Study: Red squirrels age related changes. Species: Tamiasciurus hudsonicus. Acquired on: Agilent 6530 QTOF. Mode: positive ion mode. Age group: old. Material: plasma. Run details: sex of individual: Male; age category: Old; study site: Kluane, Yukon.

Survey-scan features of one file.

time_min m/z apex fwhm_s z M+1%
28.92 829.932 4.7e3 11 - -
28.96 950.006 3.4e3 43 - -
28.96 305.069 3.4e3 26 - -
28.97 885.998 3.2e3 12 - -
28.97 305.066 2.8e3 7 - -
29.00 741.742 3.0e3 10 1 57
29.01 909.984 3.0e3 4 - -
29.01 743.757 3.2e3 15 - -
29.02 893.980 4.2e3 34 - -
29.06 886.018 3.6e3 3 - -
29.06 167.078 3.0e3 11 - -
29.13 879.040 3.1e3 39 - -
29.15 917.044 2.8e3 16 - -
29.16 894.972 4.1e3 26 - -
29.17 735.781 8.2e3 11 1 56
29.21 305.068 3.3e3 9 - -
29.26 889.978 3.4e3 71 - -
29.27 305.069 3.3e3 19 - -
29.32 879.019 3.1e3 7 - -
29.33 167.079 3.3e3 53 - -
29.34 927.036 7.1e3 6 - -
29.36 870.944 6.6e3 15 1 70
29.37 629.706 4.8e3 11 1 48
29.37 613.611 3.5e3 10 1 50
29.38 893.981 3.6e3 23 1 74
29.42 879.005 3.4e3 9 - -
29.45 937.008 2.8e3 19 1 71
29.46 953.026 4.0e3 34 - -
29.47 698.786 4.0e3 9 1 56
29.47 957.038 2.9e3 10 - -
29.55 879.745 1.6e4 2 1 58
29.55 907.771 1.1e4 3 - -
29.58 723.922 3.7e3 9 1 56
29.59 934.987 9.7e3 31 - -
29.60 695.874 3.6e3 9 - -
29.65 741.740 4.0e3 12 1 61
29.67 890.974 7.5e3 37 - -
29.77 910.992 2.8e3 19 - -
